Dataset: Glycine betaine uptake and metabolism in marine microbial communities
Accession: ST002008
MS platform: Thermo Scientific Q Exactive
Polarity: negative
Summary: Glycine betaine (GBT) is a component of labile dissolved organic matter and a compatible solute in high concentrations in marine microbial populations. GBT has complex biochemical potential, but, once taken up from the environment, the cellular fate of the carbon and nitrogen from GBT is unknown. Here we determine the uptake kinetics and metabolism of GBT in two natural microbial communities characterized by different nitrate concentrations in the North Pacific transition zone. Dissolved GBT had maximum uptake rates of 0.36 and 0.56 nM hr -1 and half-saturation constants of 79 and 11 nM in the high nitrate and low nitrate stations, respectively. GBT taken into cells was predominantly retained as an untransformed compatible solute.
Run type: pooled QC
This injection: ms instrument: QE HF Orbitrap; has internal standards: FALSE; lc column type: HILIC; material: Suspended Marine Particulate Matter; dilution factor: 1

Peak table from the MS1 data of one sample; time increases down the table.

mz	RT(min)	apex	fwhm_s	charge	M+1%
108.039	15.44	1.1e5	14	-	-
87.019	15.44	1.1e5	14	-	-
146.035	15.45	1.4e5	14	-	-
98.966	15.45	1.2e5	10	-	-
96.008	15.45	1.1e5	21	-	-
127.050	15.45	1.0e5	8	-	-
190.974	15.47	2.7e5	19	-	-
94.979	15.48	6.4e5	50	-	-
222.915	15.48	1.6e5	19	-	-
256.911	15.50	1.6e5	7	-	-
265.911	15.50	1.4e5	6	-	-
60.870	15.52	6.7e5	7	-	-
114.935	15.52	1.5e5	26	-	-
101.023	15.52	1.1e5	29	-	-
100.039	15.52	1.0e5	11	-	-
60.980	15.53	3.8e5	4	-	-
121.040	15.53	2.7e5	10	-	-
203.928	15.53	2.2e5	7	-	-
164.082	15.53	1.5e5	7	-	-
166.054	15.53	1.4e5	17	-	-
244.903	15.53	1.2e5	8	-	-
93.008	15.55	2.3e5	13	-	-
216.089	15.55	2.3e5	17	-	-
119.024	15.55	2.0e5	12	-	-
213.089	15.55	1.6e5	12	-	-
191.057	15.55	1.5e5	7	-	-
211.073	15.55	1.5e5	9	-	-
156.056	15.55	1.3e5	8	-	-
239.105	15.55	1.3e5	11	-	-
94.029	15.55	1.0e5	7	-	-
149.962	15.55	8.9e4	5	-	-
138.019	15.56	9.6e4	22	-	-
130.040	15.58	5.8e5	7	-	-
157.051	15.58	5.2e5	15	-	-
133.051	15.58	4.9e5	9	-	-
90.009	15.58	3.7e5	7	-	-
144.056	15.58	3.1e5	8	-	-
187.062	15.58	2.8e5	8	-	-
198.078	15.58	2.8e5	8	-	-
172.062	15.58	2.6e5	6	-	-
177.078	15.58	2.6e5	11	-	-
202.073	15.58	2.5e5	8	-	-
146.071	15.58	2.5e5	25	-	-
173.046	15.58	2.4e5	10	-	-
173.083	15.58	2.1e5	20	-	-
210.078	15.58	2.1e5	18	-	-
137.035	15.58	2.1e5	22	-	-
161.046	15.58	2.0e5	9	-	-
135.055	15.58	2.0e5	18	-	-
133.040	15.58	1.8e5	13	-	-
166.061	15.58	1.7e5	15	-	-
185.083	15.58	1.6e5	7	-	-
161.082	15.58	1.6e5	6	-	-
152.046	15.58	1.5e5	17	-	-
158.047	15.58	1.4e5	10	-	-
228.089	15.58	1.4e5	5	-	-
174.067	15.58	1.4e5	7	-	-
178.062	15.58	1.4e5	8	-	-
164.046	15.58	1.3e5	7	-	-
150.030	15.58	1.3e5	9	-	-
203.093	15.58	1.3e5	7	-	-
158.993	15.58	1.3e5	10	-	-
205.073	15.58	1.3e5	15	-	-
225.089	15.58	1.2e5	14	-	-
120.019	15.58	1.0e5	6	-	-
92.024	15.59	6.7e5	8	-	-
82.029	15.59	6.5e5	5	-	-
163.062	15.59	6.5e5	9	-	-
122.035	15.59	6.0e5	9	-	-
171.067	15.59	5.8e5	15	-	-
123.055	15.59	5.2e5	9	-	-
150.066	15.59	5.1e5	9	-	-
81.045	15.59	4.9e5	8	-	-
159.067	15.59	4.7e5	14	-	-
66.009	15.59	4.5e5	5	-	-
82.040	15.59	4.5e5	8	-	-
108.019	15.59	4.2e5	4	-	-
110.035	15.59	4.2e5	8	-	-
162.066	15.59	4.1e5	9	-	-
175.062	15.59	4.0e5	9	-	-
124.051	15.59	4.0e5	8	-	-
107.024	15.59	3.8e5	13	-	-
189.078	15.59	3.7e5	9	-	-
186.078	15.59	3.5e5	11	-	-
95.024	15.59	3.5e5	8	-	-
138.066	15.59	3.4e5	9	-	-
149.046	15.59	3.1e5	4	-	-
111.055	15.59	3.0e5	9	-	-
147.067	15.59	2.9e5	16	-	-
65.997	15.59	2.7e5	13	-	-
114.935	15.59	2.4e5	6	-	-
97.040	15.59	2.3e5	22	-	-
99.019	15.59	2.0e5	8	-	-
116.024	15.59	2.0e5	21	-	-
125.035	15.59	1.9e5	23	-	-
190.073	15.59	1.9e5	31	-	-
111.019	15.59	1.7e5	17	-	-
108.056	15.59	1.6e5	8	-	-
123.019	15.59	1.1e5	13	-	-
135.030	15.59	1.0e5	9	-	-
133.059	15.61	1.1e5	14	-	-
138.030	15.61	9.6e4	7	-	-
143.915	15.64	2.3e5	14	-	-
61.004	15.64	2.2e5	11	-	-
338.896	15.64	1.2e5	15	-	-
171.138	15.64	1.0e5	7	-	-
244.904	15.64	1.0e5	13	-	-
286.889	15.66	1.5e5	17	-	-
293.176	15.66	8.0e4	8	-	-
122.966	15.67	1.3e5	10	-	-
117.928	15.69	2.6e5	18	-	-
61.004	15.69	2.5e5	47	-	-
99.925	15.69	2.2e5	16	-	-
265.910	15.70	1.7e5	11	-	-
96.008	15.70	1.1e5	7	-	-
61.005	15.72	1.8e5	9	-	-
115.039	15.72	1.3e5	16	-	-
101.023	15.72	1.0e5	8	-	-
257.922	15.72	8.8e4	5	-	-
172.062	15.73	1.6e5	10	-	-
191.975	15.73	1.2e5	16	-	-
61.998	15.78	2.0e5	6	-	-
112.998	15.78	9.9e4	10	-	-
132.983	15.80	5.1e5	41	-	-
80.011	15.80	1.5e5	41	-	-
210.059	15.80	1.4e5	36	-	-
103.998	15.80	9.4e4	15	-	-
88.003	15.80	9.0e4	6	-	-
92.049	15.81	1.0e5	7	-	-
117.018	15.83	1.2e5	13	-	-
112.984	15.83	9.3e4	5	-	-
227.988	15.84	2.0e5	31	-	-
256.911	15.84	1.3e5	20	-	-
230.967	15.84	8.2e4	8	-	-
61.017	15.87	3.0e5	18	-	-
222.930	15.87	1.5e5	9	-	-
203.928	15.87	1.5e5	15	-	-
286.889	15.91	1.2e5	5	-	-
100.039	15.91	9.5e4	5	-	-
129.091	15.92	1.1e5	6	-	-
61.005	15.94	2.5e5	12	-	-
171.138	15.94	1.5e5	15	-	-
165.019	15.95	4.1e5	15	-	-
96.008	15.97	1.3e5	19	-	-
116.933	15.98	1.1e5	6	-	-
99.019	16.00	1.8e5	24	-	-
246.930	16.00	1.5e5	91	-	-
146.071	16.00	1.3e5	10	-	-
201.078	16.00	1.3e5	13	-	-
225.089	16.00	1.3e5	8	-	-
146.035	16.00	1.2e5	7	-	-
88.003	16.00	9.9e4	8	-	-
135.056	16.00	8.1e4	5	-	-
101.023	16.01	1.2e5	6	-	-
208.950	16.01	1.1e5	11	-	-
108.039	16.01	9.1e4	6	-	-
144.056	16.03	2.1e5	7	-	-
210.078	16.03	1.1e5	8	-	-
80.916	16.03	9.9e4	13	-	-
200.094	16.03	9.0e4	6	-	-
133.059	16.05	9.6e4	5	-	-
162.030	16.05	9.0e4	7	-	-
175.062	16.06	2.9e5	10	-	-
172.062	16.06	2.2e5	20	-	-
137.035	16.06	1.3e5	7	-	-
216.089	16.06	1.2e5	9	-	-
184.062	16.06	9.9e4	6	-	-
232.924	16.08	1.2e5	18	-	-
103.998	16.09	1.3e5	9	-	-
125.899	16.09	1.1e5	10	-	-
60.979	16.12	1.9e5	14	-	-
245.914	16.12	1.6e5	16	-	-
192.972	16.12	9.3e4	6	-	-
274.910	16.15	1.5e5	11	-	-
149.962	16.15	1.0e5	8	-	-
66.009	16.17	6.1e5	15	-	-
157.051	16.17	5.8e5	4	-	-
122.035	16.17	5.8e5	7	-	-
108.019	16.17	5.0e5	6	-	-
107.024	16.17	4.7e5	15	-	-
186.078	16.17	3.9e5	8	-	-
124.051	16.17	3.8e5	16	-	-
123.055	16.17	3.7e5	23	-	-
61.036	16.17	3.6e5	22	-	-
65.997	16.17	3.6e5	6	-	-
162.067	16.17	3.5e5	17	-	-
111.055	16.17	3.2e5	13	-	-
93.008	16.17	2.5e5	19	-	-
173.083	16.17	2.4e5	17	-	-
202.073	16.17	2.2e5	11	-	-
61.998	16.17	2.2e5	10	-	-
152.046	16.17	2.1e5	7	-	-
114.019	16.17	2.0e5	18	-	-
198.078	16.17	2.0e5	41	-	-
111.019	16.17	1.9e5	15	-	-
166.062	16.17	1.8e5	18	-	-
113.035	16.17	1.8e5	7	-	-
94.029	16.17	1.5e5	22	-	-
88.003	16.17	1.3e5	4	-	-
119.060	16.17	1.1e5	8	-	-
61.017	16.19	2.6e5	10	-	-
112.985	16.19	8.0e4	11	-	-
160.051	16.20	2.3e5	23	-	-
60.957	16.20	2.3e5	15	-	-
87.019	16.20	1.1e5	14	-	-
60.978	16.22	1.8e5	13	-	-
143.915	16.22	1.4e5	9	-	-
166.054	16.22	1.3e5	32	-	-
130.040	16.23	6.5e5	4	-	-
118.040	16.23	5.9e5	8	-	-
159.067	16.23	4.9e5	7	-	-
133.051	16.23	4.0e5	25	-	-
121.040	16.23	3.1e5	11	-	-
144.056	16.23	2.8e5	20	-	-
177.077	16.23	2.8e5	8	-	-
173.046	16.23	2.4e5	22	-	-
133.040	16.23	2.2e5	8	-	-
190.073	16.23	2.1e5	20	-	-
222.930	16.23	1.2e5	10	-	-
346.874	16.23	1.1e5	11	-	-
60.967	16.25	3.1e5	16	-	-
137.940	16.25	9.6e4	7	-	-
191.093	16.25	8.0e4	7	-	-
61.027	16.26	3.0e5	19	-	-
265.910	16.26	2.3e5	23	-	-
171.138	16.26	1.3e5	9	-	-
117.018	16.29	1.1e5	16	-	-
80.011	16.31	1.1e5	7	-	-
203.929	16.33	1.6e5	24	-	-
98.966	16.36	1.6e5	7	-	-
61.009	16.36	1.4e5	13	-	-
164.046	16.36	1.4e5	10	-	-
228.089	16.37	1.2e5	24	-	-
244.904	16.39	1.1e5	15	-	-
248.923	16.39	9.4e4	7	-	-
134.035	16.40	5.3e5	17	-	-
118.040	16.40	5.1e5	7	-	-
60.967	16.40	4.9e5	7	-	-
90.009	16.40	3.9e5	11	-	-
189.078	16.40	2.7e5	9	-	-
222.930	16.40	1.1e5	17	-	-
96.056	16.40	1.1e5	20	-	-
101.023	16.40	1.1e5	11	-	-
185.083	16.40	9.9e4	21	-	-
66.009	16.44	5.8e5	8	-	-
149.046	16.44	3.1e5	11	-	-
161.046	16.44	2.6e5	7	-	-
65.997	16.44	2.3e5	31	-	-
93.008	16.44	2.3e5	10	-	-
256.947	16.44	2.0e5	15	-	-
116.024	16.44	1.7e5	10	-	-
150.030	16.44	1.6e5	7	-	-
146.035	16.44	1.4e5	8	-	-
183.067	16.44	1.0e5	6	-	-
201.078	16.44	9.0e4	9	-	-
129.091	16.45	1.0e5	8	-	-
157.012	16.45	9.6e4	6	-	-
173.083	16.47	1.7e5	9	-	-
80.916	16.47	1.1e5	14	-	-
163.062	16.48	5.4e5	11	-	-
136.051	16.48	4.8e5	12	-	-
82.040	16.48	3.3e5	29	-	-
124.051	16.48	2.5e5	8	-	-
138.066	16.48	2.2e5	9	-	-
96.008	16.48	1.8e5	18	-	-
184.937	16.48	1.1e5	12	-	-
123.019	16.48	9.7e4	8	-	-
113.035	16.48	9.6e4	7	-	-
87.019	16.48	8.4e4	7	-	-
191.094	16.48	8.3e4	10	-	-
148.051	16.50	6.4e5	12	-	-
107.024	16.50	4.1e5	5	-	-
150.066	16.50	4.1e5	11	-	-
105.045	16.50	4.1e5	6	-	-
107.043	16.50	3.3e5	13	-	-
61.017	16.50	2.8e5	21	-	-
99.019	16.50	2.0e5	10	-	-
214.933	16.50	1.8e5	139	-	-
152.046	16.50	1.5e5	6	-	-
108.056	16.50	1.5e5	10	-	-
166.062	16.50	1.2e5	5	-	-
60.957	16.51	3.2e5	13	-	-
227.987	16.54	2.0e5	15	-	-
125.899	16.54	8.0e4	8	-	-
191.975	16.54	7.7e4	4	-	-
227.984	16.58	2.2e5	59	-	-
223.925	16.58	1.1e5	7	-	-
101.023	16.59	1.0e5	13	-	-
105.045	16.62	5.4e5	15	-	-
148.051	16.62	5.3e5	18	-	-
118.040	16.62	5.0e5	18	-	-
171.067	16.62	4.5e5	11	-	-
187.062	16.62	2.8e5	7	-	-
216.089	16.62	1.7e5	9	-	-
191.057	16.62	9.0e4	11	-	-
95.024	16.64	3.6e5	17	-	-
149.046	16.64	2.4e5	8	-	-
114.935	16.64	2.0e5	22	-	-
97.040	16.64	1.9e5	12	-	-
152.046	16.64	1.6e5	8	-	-
111.019	16.64	1.5e5	25	-	-
244.904	16.64	1.2e5	8	-	-
140.046	16.64	1.0e5	9	-	-
203.928	16.65	1.7e5	18	-	-
136.051	16.67	6.6e5	11	-	-
122.035	16.67	4.5e5	10	-	-
93.008	16.67	2.2e5	8	-	-
202.073	16.67	2.0e5	27	-	-
125.035	16.67	2.0e5	8	-	-
184.062	16.67	1.6e5	9	-	-
161.046	16.67	1.6e5	10	-	-
110.043	16.67	1.3e5	12	-	-
166.062	16.67	1.2e5	9	-	-
174.941	16.67	8.2e4	6	-	-
114.019	16.69	1.8e5	29	-	-
137.035	16.70	1.4e5	9	-	-
90.009	16.72	3.6e5	9	-	-
133.051	16.72	3.2e5	16	-	-
146.072	16.72	1.5e5	14	-	-
160.051	16.72	1.4e5	10	-	-
130.040	16.73	4.5e5	11	-	-
198.078	16.73	2.1e5	17	-	-
172.062	16.73	1.8e5	11	-	-
146.035	16.73	1.7e5	9	-	-
108.039	16.73	1.4e5	12	-	-
236.915	16.76	8.9e4	6	-	-
98.966	16.78	1.5e5	38	-	-
132.983	16.79	6.2e5	52	-	-
61.115	16.79	2.0e5	19	-	-
94.979	16.81	5.6e5	230	-	-
253.903	16.81	2.2e5	13	-	-
227.981	16.81	1.8e5	7	-	-
117.018	16.81	1.5e5	13	-	-
87.019	16.81	1.1e5	11	-	-
125.899	16.81	8.3e4	11	-	-
165.019	16.83	1.6e5	43	-	-
72.008	16.83	1.5e5	6	-	-
111.019	16.83	1.1e5	12	-	-
141.001	16.83	1.1e5	10	-	-
241.923	16.83	9.5e4	7	-	-
184.937	16.84	1.1e5	11	-	-
129.091	16.86	1.2e5	19	-	-
314.882	16.86	1.1e5	17	-	-
61.027	16.87	3.5e5	22	-	-
60.967	16.87	3.1e5	25	-	-
116.933	16.87	1.1e5	28	-	-
207.953	16.87	9.1e4	9	-	-
256.911	16.90	1.7e5	13	-	-
172.976	16.92	3.1e5	155	-	-
249.970	16.92	1.8e5	73	-	-
315.884	16.92	1.5e5	10	-	-
286.889	16.92	1.4e5	5	-	-
175.062	16.95	4.8e5	5	-	-
122.035	16.95	4.8e5	7	-	-
133.051	16.95	4.3e5	7	-	-
134.035	16.95	4.0e5	8	-	-
189.078	16.95	2.6e5	6	-	-
187.062	16.95	2.5e5	7	-	-
173.046	16.95	1.9e5	11	-	-
73.028	16.95	1.8e5	35	-	-
177.078	16.95	1.8e5	6	-	-
245.914	16.95	1.4e5	15	-	-
200.094	16.95	1.3e5	6	-	-
171.138	16.95	1.2e5	11	-	-
149.962	16.95	9.4e4	7	-	-
108.019	16.97	2.0e5	11	-	-
124.051	16.97	1.9e5	18	-	-
113.035	16.97	8.1e4	7	-	-
92.024	16.98	4.2e5	8	-	-
80.011	17.00	1.1e5	7	-	-
192.972	17.00	1.1e5	9	-	-
61.017	17.01	2.6e5	15	-	-
60.957	17.04	2.9e5	25	-	-
208.949	17.04	9.0e4	8	-	-
339.905	17.06	1.8e5	31	-	-
122.035	17.07	5.9e5	4	-	-
130.040	17.07	5.6e5	6	-	-
148.051	17.07	5.0e5	8	-	-
171.067	17.07	4.7e5	5	-	-
150.066	17.07	4.2e5	5	-	-
159.067	17.07	4.1e5	7	-	-
93.008	17.07	3.8e5	7	-	-
147.067	17.07	3.0e5	13	-	-
137.035	17.07	2.6e5	6	-	-
121.040	17.07	2.3e5	14	-	-
149.046	17.07	1.9e5	6	-	-
198.956	17.07	1.4e5	15	-	-
222.930	17.11	1.8e5	61	-	-
138.066	17.14	1.6e5	8	-	-
253.903	17.14	1.4e5	4	-	-
88.003	17.14	1.3e5	28	-	-
101.023	17.14	1.1e5	21	-	-
80.011	17.14	1.1e5	8	-	-
100.003	17.14	9.7e4	12	-	-
256.911	17.18	1.5e5	18	-	-
338.896	17.18	9.2e4	8	-	-
274.909	17.22	1.5e5	28	-	-
132.983	17.23	5.5e5	72	-	-
246.930	17.23	1.2e5	12	-	-
85.028	17.23	7.1e4	8	-	-
